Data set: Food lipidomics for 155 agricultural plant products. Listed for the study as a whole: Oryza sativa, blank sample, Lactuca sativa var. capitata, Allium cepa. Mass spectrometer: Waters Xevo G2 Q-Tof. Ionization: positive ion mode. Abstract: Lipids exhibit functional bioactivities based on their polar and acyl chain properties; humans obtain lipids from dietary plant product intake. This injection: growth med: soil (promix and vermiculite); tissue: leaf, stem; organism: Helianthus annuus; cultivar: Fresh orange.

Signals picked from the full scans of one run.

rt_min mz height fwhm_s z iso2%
1.21 144.983 6.3e2 10 - -
1.21 695.391 4.0e2 1 - -
1.21 182.988 3.6e2 2 - -
1.22 353.266 3.7e2 8 - -
1.22 190.959 6.2e2 1 - -
1.22 601.422 4.1e2 2 1 -
1.22 277.214 3.3e2 4 - -
1.23 171.147 6.5e2 1 - -
1.23 316.329 3.5e2 2 - -
1.23 316.323 6.6e2 3 - -
1.23 695.412 4.1e2 4 - -
1.23 310.121 7.0e2 4 - -
1.24 694.397 9.5e2 9 - -
1.24 267.175 5.4e2 2 - -
1.24 235.044 5.3e2 2 - -
1.24 146.985 3.8e2 2 - -
1.24 191.065 3.6e2 1 - -
1.25 391.270 4.1e2 2 - -
1.25 207.053 3.5e2 4 - -
1.25 699.359 4.3e2 4 - -
1.26 161.061 1.1e3 4 - -
1.26 105.001 1.0e3 4 - -
1.26 207.160 3.2e2 2 - -
1.27 191.071 4.1e2 3 - -
1.27 694.422 4.1e2 4 - -
1.27 199.166 3.3e2 2 - -
1.27 161.065 8.5e2 3 - -
1.28 167.035 8.0e2 1 - -
1.28 205.086 1.2e3 6 - -
1.28 383.262 4.8e2 2 - -
1.28 348.287 4.6e2 2 - -
1.28 872.541 3.6e2 2 - -
1.28 326.145 3.4e2 2 - -
1.28 599.415 5.1e2 4 - -
1.28 235.050 3.2e2 2 - -
1.29 209.080 9.0e2 5 - -
1.29 188.961 8.2e2 3 - -
1.29 104.999 5.0e2 2 - -
1.30 171.150 4.6e2 3 - -
1.30 190.957 6.3e2 5 - -
1.31 249.143 3.7e2 1 - -
1.31 259.184 3.7e2 2 - -
1.31 301.141 3.3e2 2 - -
1.32 601.422 4.3e2 2 - -
1.32 169.128 4.1e2 1 - -
1.32 150.026 6.8e2 6 - -
1.32 144.980 4.8e2 2 - -
1.33 146.983 3.6e2 3 - -
1.34 150.029 3.9e2 1 - -
1.35 147.933 7.9e2 8 - -
1.35 316.323 5.1e2 2 - -
1.35 271.245 3.8e2 2 - -
1.35 282.163 4.1e2 2 - -
1.36 316.279 1.2e3 2 - -
1.36 401.266 8.0e2 5 1 -
1.36 1000.573 4.5e2 2 - -
1.36 170.129 4.3e2 2 - -
1.36 699.349 3.4e2 2 - -
1.37 399.250 5.4e2 2 - -
1.37 181.121 5.6e2 2 - -
1.37 146.980 4.4e2 1 - -
1.38 999.565 1.1e3 2 - -
1.38 287.231 4.0e2 4 - -
1.38 602.424 3.3e2 3 - -
1.39 599.399 1.1e3 2 - -
1.39 301.218 5.2e2 3 - -
1.40 601.422 8.6e2 4 - -
1.41 188.951 8.7e2 2 - -
1.41 144.983 6.8e2 4 - -
1.41 320.226 5.8e2 3 - -
1.41 476.280 3.7e2 4 - -
1.41 599.408 1.1e3 6 - -
1.41 118.089 3.7e2 4 - -
1.41 600.421 3.5e2 2 - -
1.42 295.214 3.4e2 2 - -
1.43 999.304 6.7e2 4 - -
1.43 277.222 3.5e2 1 - -
1.43 146.979 3.1e2 5 - -
1.43 599.393 6.9e2 2 - -
1.43 1000.794 4.2e2 3 - -
1.44 601.420 7.9e2 1 - -
1.44 301.204 4.4e2 3 - -
1.44 171.152 4.0e2 5 - -
1.44 277.211 3.7e2 2 - -
1.45 1000.044 7.9e2 2 - -
1.45 643.236 5.1e2 2 - -
1.45 283.204 5.1e2 4 - -
1.45 279.223 3.7e2 2 - -
1.45 283.210 6.8e2 2 - -
1.45 557.385 3.8e2 2 - -
1.45 545.344 6.5e2 2 - -
1.45 437.327 4.2e2 4 - -
1.45 311.259 3.7e2 4 - -
1.45 618.437 3.2e2 5 - -
1.46 277.216 6.7e2 3 - -
1.46 618.418 3.9e2 7 - -
1.46 453.316 3.3e2 3 - -
1.47 147.931 6.8e2 3 - -
1.47 560.378 5.3e2 2 - -
1.47 759.410 3.2e2 3 - -
